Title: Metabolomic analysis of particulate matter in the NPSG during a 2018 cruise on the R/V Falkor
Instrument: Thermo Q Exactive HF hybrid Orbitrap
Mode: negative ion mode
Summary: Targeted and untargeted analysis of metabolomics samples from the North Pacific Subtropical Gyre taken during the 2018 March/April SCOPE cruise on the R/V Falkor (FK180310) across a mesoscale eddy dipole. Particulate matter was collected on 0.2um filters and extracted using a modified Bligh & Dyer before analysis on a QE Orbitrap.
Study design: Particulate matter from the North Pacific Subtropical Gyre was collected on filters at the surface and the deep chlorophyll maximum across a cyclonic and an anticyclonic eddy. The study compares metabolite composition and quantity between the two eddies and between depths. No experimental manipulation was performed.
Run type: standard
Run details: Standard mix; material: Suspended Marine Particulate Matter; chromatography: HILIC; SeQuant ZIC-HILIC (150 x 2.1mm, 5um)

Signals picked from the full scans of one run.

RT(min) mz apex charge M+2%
2.82 80.916 9.3e4 - -
2.82 227.092 9.1e4 - -
2.85 131.035 4.5e5 - -
2.85 149.994 3.5e5 - -
2.85 96.056 2.1e5 - -
2.85 198.078 1.9e5 - -
2.85 93.008 1.5e5 - -
2.85 162.959 1.3e5 - -
2.86 60.870 5.8e5 - -
2.86 373.187 1.2e5 - -
2.88 301.166 1.1e5 - -
2.88 188.939 1.0e5 - -
2.91 114.935 5.2e5 - -
2.91 61.004 2.3e5 - -
2.91 241.108 1.2e5 - -
2.92 117.091 7.9e4 - -
2.95 120.056 5.8e5 - -
2.95 108.056 1.4e5 - -
2.95 61.011 1.3e5 - -
2.95 227.129 1.3e5 - -
2.97 130.040 6.1e5 - -
2.97 105.045 6.0e5 - -
2.97 123.055 4.9e5 - -
2.97 131.035 4.7e5 - -
2.97 163.062 4.3e5 - -
2.97 118.040 4.2e5 - -
2.97 157.051 3.9e5 - -
2.97 171.067 3.7e5 - -
2.97 186.078 3.4e5 - -
2.97 159.067 3.2e5 - -
2.97 138.066 3.2e5 - -
2.97 162.067 2.4e5 - -
2.97 315.146 1.3e5 - -
2.97 128.034 8.6e4 - -
2.98 391.198 1.9e5 - -
2.98 305.125 1.3e5 - -
3.00 61.027 2.7e5 - -
3.00 227.313 2.0e5 - -
3.00 84.008 2.0e5 - -
3.00 299.150 1.1e5 - -
3.00 123.901 1.0e5 - -
3.01 225.113 9.1e4 - -
3.03 172.976 1.2e5 - -
3.03 83.049 1.0e5 - -
3.04 82.040 5.0e5 - -
3.04 134.035 4.6e5 - -
3.04 150.066 4.4e5 - -
3.04 65.013 4.4e5 - -
3.04 130.040 4.1e5 - -
3.04 136.051 4.0e5 - -
3.04 148.051 3.7e5 - -
3.04 74.024 3.3e5 - -
3.04 122.035 2.7e5 - -
3.04 95.024 2.4e5 - -
3.04 99.019 2.2e5 - -
3.04 187.061 1.9e5 - -
3.04 198.078 1.8e5 - -
3.04 97.040 1.7e5 - -
3.04 199.134 9.2e4 - -
3.06 171.067 3.9e5 - -
3.06 133.051 3.5e5 - -
3.06 157.051 3.1e5 - -
3.06 144.056 2.1e5 - -
3.06 146.072 2.0e5 - -
3.06 137.035 1.6e5 - -
3.06 133.040 1.2e5 - -
3.08 156.029 9.3e4 - -
3.09 201.113 1.5e5 - -
3.09 229.144 1.3e5 - -
3.09 60.763 1.1e5 - -
3.09 200.174 9.0e4 - -
3.09 161.046 8.8e4 - -
3.12 257.140 1.3e5 - -
3.12 277.166 9.7e4 - -
3.14 114.935 7.4e5 - -
3.14 61.002 4.2e5 - -
3.14 560.876 1.9e5 - -
3.14 120.019 1.3e5 - -
3.14 102.055 1.1e5 - -
3.14 92.049 8.1e4 - -
3.15 60.974 1.9e5 - -
3.17 116.933 3.7e5 - -
3.17 227.201 1.5e5 - -
3.20 339.904 5.3e5 - -
3.20 300.980 2.6e5 - -
3.20 261.135 1.1e5 - -
3.21 61.002 3.1e5 - -
3.21 239.140 1.2e5 - -
3.21 134.981 9.8e4 - -
3.21 215.165 8.2e4 - -
3.23 61.017 7.4e5 - -
3.23 227.129 1.3e5 - -
3.23 89.023 1.2e5 - -
3.23 188.939 1.0e5 - -
3.24 60.967 6.7e5 - -
3.24 114.935 6.1e5 - -
3.24 60.870 5.5e5 - -
3.24 61.027 2.7e5 - -
3.24 241.108 1.6e5 - -
3.24 60.974 1.4e5 - -
3.24 136.076 1.4e5 - -
3.24 157.086 1.1e5 - -
3.24 199.097 9.8e4 - -
3.26 99.019 1.7e5 - -
3.26 111.044 1.4e5 - -
3.26 157.015 1.2e5 - -
3.26 243.087 1.2e5 - -
3.26 108.019 1.1e5 - -
3.26 123.044 8.8e4 - -
3.27 60.978 1.5e5 - -
3.30 76.969 5.0e5 - -
3.30 238.949 1.3e5 - -
3.30 96.056 9.3e4 - -
3.32 123.901 1.3e5 - -
3.32 263.114 9.7e4 - -
3.33 227.308 2.0e5 - -
3.33 287.114 1.4e5 - -
3.33 137.035 1.3e5 - -
3.35 101.023 1.6e5 - -
3.35 169.086 9.2e4 - -
3.36 114.935 6.1e5 - -
3.36 60.974 1.7e5 - -
3.36 96.976 1.4e5 - -
3.36 299.150 1.0e5 - -
3.38 245.140 1.3e5 - -
3.38 162.959 8.3e4 - -
3.38 127.075 8.2e4 - -
3.41 127.039 1.4e5 - -
3.41 141.001 9.0e4 - -
3.42 60.979 1.7e5 - -
3.42 61.004 1.6e5 - -
3.42 80.916 7.8e4 - -
3.44 61.009 2.1e5 - -
3.44 185.154 1.8e5 - -
3.44 119.034 1.1e5 - -
3.47 114.935 5.1e5 - -
3.47 227.092 1.2e5 - -
3.47 133.984 1.1e5 - -
3.47 345.156 1.0e5 - -
3.47 134.981 1.0e5 - -
3.48 277.166 1.1e5 - -
3.48 105.935 1.0e5 - -
3.48 158.007 8.1e4 - -
3.50 82.029 4.9e5 - -
3.50 123.055 2.7e5 - -
3.50 60.973 1.6e5 - -
3.50 121.040 1.1e5 - -
3.50 199.134 9.2e4 - -
3.52 145.051 6.6e5 - -
3.52 120.056 5.8e5 - -
3.52 105.045 5.7e5 - -
3.52 131.035 5.0e5 - -
3.52 130.040 4.5e5 - -
3.52 171.067 4.2e5 - -
3.52 148.051 4.1e5 - -
3.52 118.040 4.0e5 - -
3.52 133.051 3.9e5 - -
3.52 107.043 3.1e5 - -
3.52 175.061 3.1e5 - -
3.52 157.051 3.0e5 - -
3.52 144.056 2.2e5 - -
3.52 198.078 1.7e5 - -
3.52 146.071 1.6e5 - -
3.52 331.177 1.3e5 - -
3.52 134.071 1.0e5 - -
3.52 331.141 8.7e4 - -
3.53 60.869 5.8e5 - -
3.53 61.002 3.2e5 - -
3.53 95.979 2.4e5 - -
3.53 239.140 1.5e5 - -
3.53 363.166 1.1e5 - -
3.55 154.087 8.1e4 - -
3.56 257.103 1.7e5 - -
3.56 301.166 1.0e5 - -
3.56 287.150 8.7e4 - -
3.59 146.024 1.4e5 - -
3.59 241.108 1.4e5 - -
3.59 287.114 1.1e5 - -
3.61 191.093 1.3e5 - -
3.61 261.135 1.3e5 - -
3.61 229.144 1.0e5 - -
3.61 102.055 1.0e5 - -
3.62 80.964 6.2e5 - -
3.62 235.082 1.0e5 - -
3.62 283.119 1.0e5 - -
3.62 249.098 9.7e4 - -
3.64 82.040 7.1e5 - -
3.64 186.078 3.4e5 - -
3.64 150.066 3.3e5 - -
3.64 138.066 3.2e5 - -
3.64 114.019 2.7e5 - -
3.64 125.035 2.6e5 - -
3.64 108.019 1.8e5 - -
3.64 227.304 1.6e5 - -
3.64 96.008 1.3e5 - -
3.65 82.029 6.3e5 - -
3.65 92.024 5.9e5 - -
3.65 105.045 4.6e5 - -
3.65 136.051 4.5e5 - -
3.65 68.013 4.4e5 - -
3.65 65.013 4.3e5 - -
3.65 121.051 4.3e5 - -
3.65 122.035 2.7e5 - -
3.65 100.039 1.8e5 - -
3.65 93.008 1.4e5 - -
3.65 145.035 1.0e5 - -
3.65 365.182 8.6e4 - -
3.65 103.039 8.5e4 - -
3.67 277.130 7.2e5 - -
3.67 66.009 2.0e5 - -
3.67 97.040 1.7e5 - -
3.67 92.049 9.4e4 - -
3.68 114.935 4.4e5 - -
3.68 217.072 1.1e5 - -
3.68 299.150 8.5e4 - -
3.70 130.040 3.9e5 - -
3.70 333.156 3.2e5 - -
3.70 147.067 2.3e5 - -
3.70 230.140 2.2e5 - -
3.70 61.009 1.7e5 - -
3.70 157.015 1.4e5 - -
3.70 215.165 1.3e5 - -
3.70 260.122 9.8e4 - -
3.71 120.056 5.5e5 - -
3.71 292.141 2.2e5 - -
3.71 61.036 1.8e5 - -
3.71 96.056 1.8e5 - -
3.71 60.974 1.7e5 - -
3.71 161.046 1.4e5 - -
3.71 198.078 1.4e5 - -
3.71 293.161 1.3e5 - -
3.71 349.187 9.7e4 - -
3.73 61.027 2.6e5 - -
3.73 247.119 1.0e5 - -
3.73 133.984 8.7e4 - -
3.73 201.088 8.4e4 - -
3.74 186.149 1.7e5 - -
3.74 375.203 1.7e5 - -
3.74 199.097 1.3e5 - -
3.74 191.093 1.1e5 - -
3.74 88.047 9.3e4 - -
3.76 60.869 6.3e5 - -
3.78 114.935 4.8e5 - -
3.78 376.123 1.2e5 - -
3.78 117.055 9.9e4 - -
3.79 211.046 1.3e5 - -
3.81 289.130 4.9e5 - -
3.81 172.062 1.7e5 - -
3.81 90.009 1.2e5 - -
3.81 245.140 1.1e5 - -
3.81 108.056 1.1e5 - -
3.82 227.307 1.8e5 - -
3.82 64.000 1.3e5 - -
3.83 347.172 1.9e5 - -
3.83 61.009 1.6e5 - -
3.85 111.044 8.5e4 - -
3.87 261.135 1.4e5 - -
3.87 157.086 1.3e5 - -
3.87 133.040 1.2e5 - -
3.87 119.034 1.1e5 - -
3.87 141.001 1.1e5 - -
3.90 158.007 9.7e4 - -
3.91 60.947 1.7e5 - -
3.91 273.098 1.6e5 - -
3.91 301.166 1.3e5 - -
3.91 301.130 1.2e5 - -
3.93 82.029 6.5e5 - -
3.93 148.051 6.1e5 - -
3.93 105.045 5.4e5 - -
3.93 123.055 4.8e5 - -
3.93 134.035 4.5e5 - -
3.93 118.040 4.0e5 - -
3.93 157.051 3.8e5 - -
3.93 159.066 3.7e5 - -
3.93 124.051 3.6e5 - -
3.93 107.024 3.3e5 - -
3.93 114.019 2.9e5 - -
3.93 173.082 2.8e5 - -
3.93 95.024 2.6e5 - -
3.93 137.035 1.8e5 - -
3.93 152.046 1.3e5 - -
3.94 161.081 4.6e5 - -
3.94 316.152 8.9e4 - -
3.94 227.092 8.8e4 - -
3.96 114.935 4.2e5 - -
3.96 60.974 1.7e5 - -
3.96 227.303 1.7e5 - -
3.96 102.055 1.1e5 - -
3.97 60.870 5.3e5 - -
3.97 121.040 1.7e5 - -
3.97 293.161 8.8e4 - -
3.99 97.040 2.1e5 - -
3.99 226.054 1.5e5 - -
3.99 89.023 1.2e5 - -
3.99 96.008 9.1e4 - -
4.00 96.976 1.7e5 - -
4.00 227.129 1.3e5 - -
4.02 227.306 1.8e5 - -
4.02 243.087 1.2e5 - -
4.02 188.939 1.2e5 - -
4.02 199.134 1.2e5 - -
4.03 83.049 1.2e5 - -
4.03 235.082 1.1e5 - -
4.03 101.034 8.3e4 - -
4.05 114.935 4.7e5 - -
4.05 60.967 4.3e5 - -
4.05 61.017 4.2e5 - -
4.05 278.133 1.5e5 - -
4.05 305.125 1.4e5 - -
4.05 257.140 1.3e5 - -
4.05 277.166 1.2e5 - -
4.05 135.055 8.1e4 - -
4.05 285.135 8.0e4 - -
4.05 162.959 8.0e4 - -
4.08 145.050 3.6e5 - -
4.08 135.970 3.2e5 - -
4.08 114.019 2.5e5 - -
4.08 60.947 1.6e5 - -
4.08 123.901 1.1e5 - -
4.08 245.139 1.0e5 - -
4.10 135.043 2.6e5 - -
4.10 80.916 9.8e4 - -
4.11 197.043 1.2e5 - -
4.11 247.119 1.0e5 - -
4.13 114.935 4.6e5 - -
4.13 169.086 1.1e5 - -
4.13 363.167 9.2e4 - -
4.14 103.039 1.1e5 - -
4.16 185.082 3.1e5 - -
4.17 145.051 6.7e5 - -
4.17 68.013 5.6e5 - -
4.17 92.024 5.1e5 - -
4.17 134.035 4.7e5 - -
4.17 163.062 3.3e5 - -
4.17 99.019 3.0e5 - -
4.17 100.039 1.7e5 - -
4.17 134.981 1.3e5 - -
4.19 131.035 3.2e5 - -
4.19 130.040 3.0e5 - -
4.20 227.302 1.7e5 - -
4.20 238.949 1.3e5 - -
4.22 61.027 2.7e5 - -
4.22 215.165 1.4e5 - -
4.22 169.098 1.0e5 - -
4.23 61.009 1.6e5 - -
4.23 247.119 9.5e4 - -
4.25 60.870 5.5e5 - -
4.25 114.935 4.7e5 - -
4.25 275.150 1.6e5 - -
4.25 151.039 8.8e4 - -
4.26 331.177 1.1e5 - -
4.26 102.055 8.4e4 - -
4.26 225.113 8.1e4 - -
4.28 227.092 9.1e4 - -
4.28 205.072 8.5e4 - -
4.29 76.969 4.8e5 - -
4.29 114.935 4.2e5 - -
4.29 60.967 3.2e5 - -
4.29 166.050 1.1e5 - -
4.29 123.901 1.0e5 - -
4.31 61.001 7.1e5 - -
4.31 60.957 2.2e5 - -
4.31 263.114 1.6e5 - -
4.31 303.145 9.1e4 - -
4.31 226.054 8.5e4 - -
4.32 99.044 2.3e5 - -
4.32 158.008 1.3e5 - -
4.32 257.140 1.1e5 - -
4.32 261.135 8.1e4 - -
4.34 61.017 3.8e5 - -
4.36 141.001 1.0e5 - -
4.37 82.040 6.6e5 - -
4.37 65.013 6.6e5 - -
4.37 375.203 1.6e5 - -
4.37 217.072 1.5e5 - -
4.37 170.030 1.3e5 - -
4.37 96.008 1.2e5 - -
4.37 127.075 9.3e4 - -
4.37 239.106 8.6e4 - -
4.39 130.040 4.1e5 - -
4.39 189.077 2.9e5 - -
4.39 127.039 2.4e5 - -
4.39 60.974 1.8e5 - -
4.39 199.097 1.4e5 - -
4.39 166.062 1.1e5 - -
4.39 154.086 9.8e4 - -
4.40 74.024 3.9e5 - -
4.42 92.024 6.4e5 - -
4.42 110.035 3.7e5 - -
4.42 66.009 3.3e5 - -
4.42 146.071 2.7e5 - -
4.42 152.046 1.6e5 - -
4.42 146.024 1.2e5 - -
4.42 247.119 1.1e5 - -
4.42 117.055 8.9e4 - -
4.43 114.935 4.3e5 - -
4.43 61.036 2.3e5 - -
4.43 60.947 2.1e5 - -
4.43 183.067 1.2e5 - -
4.45 61.009 1.5e5 - -
